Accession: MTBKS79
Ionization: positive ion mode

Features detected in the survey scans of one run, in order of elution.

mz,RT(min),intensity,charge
561.852,51.65,1.2e4,-
382.029,51.68,4.1e4,-
1124.757,51.68,2.8e4,-
236.177,51.68,1.3e4,-
1334.052,51.68,1.0e4,-
378.048,51.71,1.0e4,-
188.016,51.74,2.8e4,-
380.022,51.74,2.5e4,-
561.818,51.74,2.1e4,-
236.180,51.74,1.9e4,-
117.590,51.74,1.8e4,-
1000.561,51.74,1.4e4,-
702.536,51.74,1.2e4,-
1122.645,51.77,1.6e4,-
609.270,51.77,1.4e4,-
391.273,51.77,1.2e4,-
1041.813,51.77,1.0e4,-
657.264,51.77,9.7e3,-
1126.621,51.77,9.0e3,-
1368.385,51.80,1.4e4,-
359.750,51.80,1.4e4,-
574.491,51.80,1.0e4,-
309.998,51.82,3.7e4,-
1123.534,51.82,2.5e4,-
189.018,51.82,2.2e4,-
526.432,51.82,1.6e4,-
1123.794,51.82,1.5e4,-
311.995,51.82,1.3e4,-
188.019,51.85,3.7e4,2
376.021,51.85,3.0e4,-
999.558,51.85,2.1e4,-
625.458,51.85,1.4e4,-
537.149,51.85,1.3e4,-
376.051,51.85,1.2e4,-
308.000,51.88,4.7e4,-
188.019,51.88,4.0e4,2
818.914,51.88,1.5e4,-
866.531,51.88,1.3e4,-
703.214,51.88,1.3e4,-
1127.693,51.91,1.3e4,-
885.554,51.94,2.1e4,-
998.291,51.94,1.3e4,-
768.312,51.94,1.3e4,-
561.861,51.94,1.2e4,-
843.628,51.94,1.1e4,-
615.499,51.97,4.7e4,1
309.997,51.97,3.6e4,-
776.233,51.97,2.0e4,1
1444.398,51.97,1.3e4,1
1102.638,51.97,1.1e4,-
1293.758,52.00,2.5e4,-
961.586,52.00,2.4e4,-
844.679,52.00,2.3e4,-
871.574,52.00,2.2e4,-
117.590,52.00,1.5e4,-
641.271,52.00,1.4e4,-
811.402,52.00,1.3e4,-
266.233,52.00,1.1e4,-
1062.510,52.00,1.0e4,-
726.473,52.00,9.7e3,-
810.437,52.00,9.1e3,-
842.626,52.02,1.8e4,-
309.997,52.05,3.5e4,-
1164.652,52.05,1.2e4,-
842.653,52.08,2.0e4,-
189.019,52.08,1.9e4,-
742.539,52.08,1.2e4,-
556.173,52.08,8.8e3,-
962.589,52.11,1.4e4,-
738.508,52.11,1.3e4,-
1089.520,52.11,1.0e4,1
380.040,52.14,2.8e4,-
541.282,52.14,1.6e4,-
1369.385,52.14,1.5e4,-
886.556,52.14,1.2e4,-
842.695,52.14,1.0e4,-
828.578,52.14,9.9e3,-
117.589,52.17,1.5e4,-
1084.518,52.17,1.1e4,-
864.655,52.17,1.1e4,1
802.561,52.17,9.8e3,-
470.357,52.17,9.2e3,-
235.186,52.20,1.4e4,-
1023.784,52.20,1.1e4,-
1450.949,52.20,1.0e4,-
726.378,52.20,9.7e3,-
562.847,52.20,9.3e3,-
726.481,52.20,9.2e3,-
352.321,52.22,2.4e4,-
850.252,52.22,2.1e4,1
1370.383,52.22,2.1e4,-
716.523,52.22,1.9e4,-
117.591,52.22,9.6e3,-
555.175,52.22,8.8e3,-
1140.577,52.25,1.6e4,-
629.193,52.25,1.6e4,-
777.552,52.25,1.2e4,-
865.527,52.28,2.5e4,-
740.523,52.28,2.3e4,-
469.400,52.28,1.4e4,-
1134.746,52.28,1.3e4,-
1139.694,52.28,1.2e4,-
359.755,52.28,1.2e4,-
562.364,52.28,1.0e4,-
796.585,52.28,9.3e3,-
235.173,52.31,1.7e4,-
1146.756,52.31,1.2e4,-
1386.828,52.33,1.6e4,-
377.046,52.33,1.5e4,-
800.536,52.36,1.6e4,-
924.272,52.36,1.0e4,-
1125.614,52.38,2.1e4,-
612.208,52.38,1.2e4,-
1120.658,52.38,1.1e4,-
304.148,52.41,2.2e4,-
1385.826,52.41,2.1e4,-
379.046,52.41,1.4e4,-
397.383,52.41,1.4e4,-
795.582,52.43,3.1e4,-
799.534,52.43,2.2e4,-
794.561,52.43,1.1e4,-
561.843,52.46,3.2e4,-
997.569,52.46,1.7e4,1
1120.696,52.46,1.0e4,-
640.286,52.46,9.3e3,-
303.634,52.46,9.2e3,-
308.001,52.48,4.1e4,-
188.019,52.48,3.1e4,-
202.433,52.48,1.5e4,-
794.536,52.48,9.8e3,-
303.639,52.51,4.3e4,2
655.276,52.51,2.8e4,-
817.660,52.51,2.5e4,-
1371.383,52.51,1.3e4,-
1139.617,52.51,1.1e4,-
1213.578,52.53,4.5e4,1
303.642,52.53,2.8e4,-
303.652,52.53,2.6e4,2
303.649,52.53,2.5e4,2
810.900,52.53,2.4e4,-
1315.772,52.53,1.4e4,-
1443.408,52.53,1.2e4,-
304.153,52.53,1.1e4,-
303.634,52.56,1.3e4,2
202.425,52.56,1.0e4,-
1085.693,52.58,1.2e4,-
724.338,52.58,9.2e3,-
841.467,52.61,1.3e4,-
1216.569,52.61,1.2e4,-
1125.762,52.61,1.1e4,-
725.375,52.63,3.2e4,-
1139.583,52.63,1.7e4,-
607.326,52.63,1.6e4,-
304.143,52.63,1.5e4,-
1215.594,52.63,1.2e4,-
376.051,52.63,9.2e3,-
1142.660,52.66,1.8e4,-
742.539,52.66,1.0e4,-
570.457,52.68,1.0e4,-
1134.747,52.71,1.3e4,-
641.270,52.71,1.3e4,-
1316.742,52.73,1.4e4,-
1123.794,52.76,1.5e4,1
738.509,52.76,1.1e4,-
816.657,52.78,5.3e4,-
1123.753,52.78,4.0e4,-
561.827,52.78,2.0e4,-
189.018,52.78,1.5e4,-
1123.505,52.78,1.1e4,-
496.118,52.78,1.1e4,-
872.577,52.78,9.8e3,-
1140.736,52.78,8.9e3,-
308.000,52.81,3.5e4,-
188.019,52.81,2.8e4,-
304.148,52.83,1.8e4,-
609.270,52.83,1.3e4,-
540.947,52.86,2.2e4,-
741.526,52.86,8.6e3,-
702.214,52.91,3.2e4,-
188.020,52.91,2.6e4,-
1107.675,52.91,1.5e4,-
1088.520,52.91,1.3e4,1
430.376,52.93,1.1e4,-
1126.690,52.96,5.1e4,-
562.344,52.96,2.2e4,-
189.018,52.96,1.6e4,-
188.019,52.98,3.0e4,-
726.327,52.98,1.6e4,-
818.914,52.98,1.4e4,-
494.120,53.01,1.2e4,-
816.614,53.01,1.1e4,-
1139.616,53.01,1.1e4,1
561.852,53.01,1.1e4,-
379.047,53.01,9.5e3,-
1141.660,53.03,4.8e4,-
1105.668,53.03,3.8e4,-
117.590,53.03,1.5e4,-
556.173,53.03,1.1e4,-
381.035,53.06,3.9e4,-
382.029,53.06,3.2e4,-
997.766,53.06,1.3e4,-
117.589,53.09,1.3e4,-
1139.573,53.11,1.8e4,-
811.399,53.11,1.2e4,-
223.516,53.11,8.8e3,-
727.364,53.14,5.3e4,-
493.117,53.14,4.6e4,-
733.478,53.14,1.4e4,-
742.539,53.14,1.2e4,-
309.997,53.16,2.9e4,-
469.354,53.16,2.2e4,-
726.377,53.16,1.3e4,-
378.048,53.16,1.1e4,-
377.046,53.16,1.1e4,-
188.021,53.16,9.9e3,-
235.165,53.19,1.7e4,-
702.474,53.19,9.0e3,-
561.818,53.22,2.3e4,-
429.373,53.22,2.1e4,-
716.523,53.22,2.0e4,-
686.484,53.22,9.9e3,-
1104.706,53.22,9.9e3,-
1139.733,53.22,8.7e3,-
628.499,53.25,1.7e4,-
378.018,53.25,1.3e4,-
380.037,53.27,2.5e4,-
824.544,53.27,1.9e4,-
117.590,53.27,1.3e4,-
1443.404,53.27,1.0e4,1
562.363,53.27,9.6e3,-
188.019,53.30,2.5e4,-
1125.614,53.30,2.0e4,-
1368.384,53.30,1.6e4,-
1085.695,53.30,1.2e4,-
1138.848,53.30,9.7e3,-
308.000,53.33,4.2e4,-
1106.672,53.33,2.8e4,-
1121.641,53.33,2.0e4,-
235.165,53.33,1.6e4,-
1372.380,53.33,9.8e3,-
607.303,53.33,9.6e3,-
924.272,53.36,1.2e4,-
496.118,53.36,1.1e4,-
872.576,53.36,1.1e4,-
726.473,53.36,1.1e4,-
666.603,53.36,9.0e3,-
352.259,53.39,1.4e4,-
802.560,53.39,1.4e4,-
728.366,53.39,1.4e4,-
643.588,53.39,1.1e4,-
641.271,53.39,9.9e3,-
188.019,53.41,2.7e4,-
729.527,53.41,2.1e4,-
376.021,53.41,2.0e4,-
777.234,53.41,9.1e3,-
1383.399,53.41,8.7e3,-
430.371,53.44,1.7e4,-
378.018,53.44,1.6e4,-
269.811,53.44,1.2e4,-
827.563,53.47,2.0e4,-
539.633,53.47,1.1e4,-
1165.155,53.47,1.1e4,1
926.268,53.47,1.1e4,-
189.018,53.50,1.5e4,-
562.320,53.50,1.4e4,2
597.488,53.50,1.3e4,-
729.447,53.50,1.2e4,-
311.995,53.50,1.0e4,-
223.524,53.50,8.8e3,-
1124.796,53.50,8.8e3,-
381.035,53.53,3.8e4,-
731.462,53.53,2.8e4,1
562.328,53.53,1.3e4,-
818.914,53.53,1.1e4,-
1164.652,53.55,1.1e4,-
380.024,53.58,1.3e4,1
269.815,53.58,1.1e4,-
610.211,53.58,1.0e4,-
495.114,53.61,5.8e4,-
308.000,53.61,3.4e4,-
189.018,53.61,1.8e4,-
1124.538,53.61,1.7e4,-
540.447,53.61,1.2e4,-
747.437,53.61,1.0e4,-
1125.613,53.64,2.0e4,-
609.270,53.64,1.3e4,-
825.545,53.64,1.3e4,-
617.420,53.64,1.2e4,-
377.047,53.67,1.2e4,-
188.019,53.70,2.7e4,-
117.590,53.70,1.5e4,-
726.377,53.70,1.2e4,-
1218.777,53.72,2.0e4,-
497.111,53.72,1.5e4,-
728.510,53.72,8.9e3,-
710.484,53.75,1.2e4,-
612.208,53.75,1.1e4,-
609.238,53.75,9.8e3,-
382.029,53.78,2.7e4,-
117.590,53.78,1.2e4,-
738.507,53.78,1.1e4,-
780.554,53.78,9.6e3,-
308.000,53.81,3.6e4,-
1219.779,53.81,1.2e4,-
1124.721,53.84,4.3e4,-
380.038,53.84,2.0e4,-
117.589,53.84,1.8e4,-
359.752,53.84,1.3e4,-
1134.747,53.84,1.3e4,-
712.500,53.84,8.7e3,-
188.019,53.87,2.1e4,-
189.019,53.87,1.3e4,-
826.560,53.90,3.5e4,-
584.473,53.90,1.2e4,-
1084.516,53.90,1.1e4,-
772.594,53.90,9.4e3,-
818.413,53.92,1.3e4,-
377.046,53.92,1.1e4,-
539.629,53.95,1.3e4,-
997.765,54.01,9.0e3,-
885.553,54.04,2.3e4,-
1000.287,54.04,1.0e4,-
493.117,54.12,2.8e4,-
117.589,54.12,1.1e4,-
829.580,54.15,1.0e4,-
1060.513,54.15,9.7e3,-
540.447,54.18,1.5e4,-
376.021,54.18,1.4e4,-
851.252,54.18,1.2e4,-
686.484,54.18,1.1e4,-
608.268,54.18,1.0e4,-
587.467,54.21,2.7e4,-
188.019,54.21,2.3e4,-
236.186,54.21,1.6e4,-
378.019,54.21,1.3e4,-
1089.519,54.21,9.8e3,-
215.849,54.21,9.3e3,-
308.000,54.24,3.3e4,-
771.503,54.24,1.6e4,-
629.193,54.27,1.1e4,-
382.029,54.30,2.5e4,-
766.509,54.30,1.2e4,-
282.279,54.32,2.0e4,-
1139.616,54.32,1.1e4,-
588.470,54.32,1.0e4,-
772.505,54.32,9.9e3,-
1101.615,54.32,9.3e3,-
308.000,54.35,3.2e4,1
189.018,54.35,1.5e4,-
1294.758,54.35,1.4e4,-
266.232,54.35,1.2e4,-
1368.383,54.35,1.1e4,-
825.546,54.35,1.0e4,-
766.532,54.35,8.8e3,-
924.272,54.38,8.8e3,-
496.421,54.41,9.8e3,-
236.186,54.44,1.5e4,-
926.585,54.44,1.3e4,-
1134.747,54.47,1.2e4,-
1384.397,54.47,8.9e3,-
726.345,54.49,1.0e4,-
1114.728,54.52,1.0e4,-
359.752,54.52,9.8e3,-
1085.695,54.52,9.5e3,-
188.020,54.55,1.9e4,-
266.232,54.55,1.0e4,-
818.913,54.55,8.8e3,-
469.353,54.58,2.2e4,-
686.484,54.58,1.1e4,-
308.000,54.61,2.9e4,-
886.556,54.61,1.5e4,-
235.186,54.61,1.1e4,-
842.672,54.64,4.6e4,1
1124.721,54.64,4.0e4,-
376.021,54.64,1.8e4,-
1118.652,54.64,1.4e4,-
828.576,54.64,1.4e4,-
844.689,54.67,1.9e4,-
235.165,54.67,1.1e4,-
825.547,54.67,8.7e3,-
266.232,54.70,1.2e4,-
1371.381,54.70,1.1e4,-
117.591,54.73,1.1e4,-
1088.521,54.75,1.2e4,-
732.466,54.75,1.1e4,-
1119.652,54.75,1.0e4,1
1445.404,54.75,1.0e4,-
562.320,54.75,1.0e4,-
1121.733,54.75,9.7e3,-
1293.755,54.78,1.5e4,-
708.467,54.78,1.4e4,-
382.029,54.84,2.7e4,-
188.016,54.84,2.1e4,-
308.000,54.87,3.2e4,-
607.291,54.89,1.6e4,-
497.111,54.89,9.3e3,-
852.248,54.92,9.4e3,-
898.581,54.92,9.2e3,-
1038.485,54.95,3.0e4,1
188.016,55.04,4.8e4,-
